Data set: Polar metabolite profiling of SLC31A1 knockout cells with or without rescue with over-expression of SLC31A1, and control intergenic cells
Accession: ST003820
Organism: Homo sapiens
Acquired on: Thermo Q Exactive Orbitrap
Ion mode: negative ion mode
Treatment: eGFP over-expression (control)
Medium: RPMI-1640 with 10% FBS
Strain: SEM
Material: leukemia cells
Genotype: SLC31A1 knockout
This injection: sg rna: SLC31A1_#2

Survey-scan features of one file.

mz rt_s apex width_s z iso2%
94.981 17 2.1e7 13 - -
94.981 29 2.1e7 12 - -
94.981 39 2.2e7 10 - -
94.981 52 2.2e7 10 - -
94.981 58 2.2e7 8 - -
94.981 68 2.2e7 10 - -
94.981 78 2.2e7 10 - -
94.981 84 2.2e7 13 - -
94.981 94 2.0e7 6 - -
885.551 97 1.6e7 16 1 -
788.546 99 8.7e6 19 1 18
339.200 100 3.9e7 13 1 4
325.184 102 2.2e8 13 1 4
820.572 102 8.3e6 35 1 -
311.169 104 3.4e8 13 1 5
374.245 104 1.9e7 14 1 2
283.264 104 1.7e7 14 1 2
435.958 104 8.9e6 9 - -
297.153 105 2.2e8 13 1 4
298.943 105 1.2e8 8 1 4
749.189 105 1.3e7 14 1 -
846.587 105 5.0e6 29 - -
255.233 107 2.5e7 16 - -
309.153 108 5.1e6 13 1 -
379.007 108 8.5e8 13 1 8
333.014 108 9.1e7 13 1 12
350.975 108 7.4e7 13 1 8
306.985 108 4.6e7 13 1 2
735.173 108 2.8e7 14 1 19
721.158 108 2.2e7 13 1 15
265.029 108 1.4e7 12 1 7
364.985 108 1.2e7 14 1 16
349.009 108 8.0e6 13 - -
422.997 109 8.4e8 13 1 8
242.013 109 7.6e7 13 1 -
347.034 109 1.1e7 12 - -
226.018 110 3.8e8 13 1 4
153.997 110 2.4e8 16 1 4
847.000 110 8.6e7 11 1 25
454.969 110 1.3e7 13 1 -
152.989 110 6.6e6 17 - -
256.236 110 4.3e6 16 - -
276.987 110 4.3e6 11 - -
378.982 111 5.9e6 12 - -
289.980 111 4.9e6 8 - -
422.967 111 4.8e6 13 - -
332.006 112 1.1e7 12 - -
169.992 112 7.7e6 17 - -
408.981 112 7.4e6 11 1 21
293.176 112 7.3e6 13 1 -
420.034 112 6.5e6 13 1 -
378.987 112 5.6e6 11 - -
274.003 113 1.1e7 8 1 6
393.023 113 5.1e6 12 - -
258.008 116 1.5e7 9 1 4
547.964 117 8.1e7 12 1 42
171.139 118 1.0e7 11 1 -
157.123 119 3.7e7 10 1 -
394.965 119 1.2e7 15 1 -
165.041 119 1.1e7 10 - -
192.049 121 7.9e7 8 1 4
333.092 121 5.5e7 8 1 4
289.102 121 1.7e7 8 1 6
143.108 123 2.2e7 8 1 -
323.035 123 7.6e6 7 1 6
212.012 123 4.3e6 10 - -
279.045 124 2.2e7 7 1 4
242.176 126 1.1e7 6 1 -
197.987 126 4.9e6 27 1 28
457.054 127 9.8e6 6 1 7
275.136 127 7.6e6 5 1 -
129.092 127 2.1e7 6 1 -
224.039 127 6.8e6 6 1 4
298.943 129 8.1e6 3 - -
115.076 131 1.1e7 11 1 -
153.023 135 6.9e7 11 1 5
161.036 135 9.5e6 8 - -
129.056 140 6.2e6 18 - -
155.986 142 3.3e7 18 1 33
138.020 142 5.2e6 21 - -
115.076 142 5.0e6 14 - -
126.996 143 6.5e6 19 1 31
199.975 145 7.1e6 18 1 35
180.988 150 8.4e6 18 - -
118.904 151 4.3e6 5 - -
116.907 153 4.3e6 13 - -
91.022 158 6.7e6 11 - -
138.020 159 7.8e6 24 - -
447.975 166 1.5e7 60 - -
223.985 166 9.0e6 66 - -
147.020 166 7.7e6 30 - -
170.001 172 3.4e7 16 1 32
153.997 172 8.3e6 6 - -
126.012 172 4.4e6 16 1 28
148.994 175 1.4e8 48 1 5
120.999 175 4.6e7 78 - -
122.007 175 2.2e7 86 - -
147.020 175 8.1e6 30 1 -
448.966 175 6.0e6 60 1 -
468.953 175 5.1e6 48 - -
178.992 177 2.3e8 85 1 5
193.008 177 9.9e7 89 1 5
224.978 177 4.9e6 61 - -
222.982 179 1.1e8 67 - -
446.972 179 7.6e7 64 - -
169.992 179 4.6e7 50 - -
150.002 179 2.7e7 86 - -
138.020 179 8.1e6 13 1 -
161.989 179 5.3e6 85 1 -
220.019 180 5.6e6 77 - -
121.029 185 9.4e6 10 - -
94.981 193 2.4e7 93 - -
148.994 199 1.2e8 38 - -
460.905 199 1.3e7 40 - -
458.910 203 7.8e7 40 - -
122.991 203 1.3e7 8 - -
135.030 206 4.5e6 11 - -
122.991 209 2.3e7 6 - -
124.993 209 6.4e6 8 - -
94.981 211 2.6e7 19 - -
459.913 211 1.4e7 38 - -
138.986 211 6.4e6 6 - -
410.960 213 8.2e6 17 - -
124.991 215 6.1e6 10 - -
426.937 217 7.6e8 30 1 12
338.957 217 2.6e7 32 - -
124.994 217 1.0e7 11 - -
396.970 217 5.0e6 3 - -
520.964 220 1.1e7 13 1 19
153.992 220 8.8e6 19 - -
292.965 222 5.8e7 38 - -
294.960 222 8.0e6 27 1 -
291.957 222 6.1e6 33 - -
426.913 222 4.4e6 26 - -
426.907 223 5.3e6 29 - -
184.961 223 2.1e8 44 1 -
154.963 223 8.0e7 44 1 10
382.948 223 1.7e7 44 1 16
293.968 224 5.9e6 41 - -
126.968 225 3.1e7 40 - -
107.991 225 2.0e7 43 - -
138.020 225 1.2e7 24 - -
110.991 226 3.4e7 17 - -
186.957 228 1.9e7 48 - -
289.953 228 6.9e6 38 1 -
228.951 230 4.2e7 35 - -
822.910 230 1.1e7 37 1 31
153.992 231 1.1e7 8 - -
122.991 236 6.6e7 13 - -
153.993 236 1.5e7 10 - -
416.947 239 4.3e6 33 - -
257.994 239 1.6e7 14 - -
229.959 239 1.3e7 49 - -
185.969 239 8.8e6 84 - -
181.992 239 6.5e6 25 - -
167.005 239 4.9e6 32 - -
335.017 239 4.8e6 6 - -
139.989 241 2.2e7 14 - -
153.992 244 1.5e7 22 - -
153.993 244 1.5e7 11 - -
123.999 244 7.4e6 21 - -
154.985 245 1.6e7 102 - -
135.986 245 8.9e6 70 - -
154.996 245 5.2e6 14 - -
201.001 245 5.1e6 37 - -
122.991 247 8.0e7 14 - -
352.971 247 2.5e7 104 - -
257.963 247 8.6e6 8 - -
245.981 247 4.3e6 4 - -
257.970 249 2.2e7 5 - -
124.994 249 1.7e7 60 - -
258.000 250 8.3e6 11 - -
215.995 250 6.9e6 65 - -
138.990 250 5.9e6 8 - -
198.002 250 4.2e6 13 - -
123.994 252 6.0e6 81 - -
232.993 252 4.7e6 6 - -
139.989 253 2.7e7 22 - -
275.972 253 8.3e6 35 - -
204.979 253 7.5e6 79 - -
258.091 253 4.6e6 6 - -
214.987 253 4.4e6 21 - -
152.989 255 3.2e8 116 - -
122.991 255 8.6e7 11 - -
110.991 255 5.8e7 37 - -
351.979 255 3.6e7 103 1 -
203.995 255 8.4e6 100 - -
277.975 255 7.0e6 67 - -
162.002 255 6.1e6 76 - -
164.018 255 5.2e6 67 - -
124.987 255 4.8e6 56 - -
257.971 257 2.2e7 4 - -
175.010 257 5.6e6 40 - -
164.989 257 5.0e6 140 - -
258.004 257 4.3e6 10 - -
260.981 258 3.9e7 100 - -
308.990 261 1.0e7 102 - -
301.011 261 9.2e6 42 - -
201.992 261 5.8e6 43 - -
138.986 263 4.2e8 105 - -
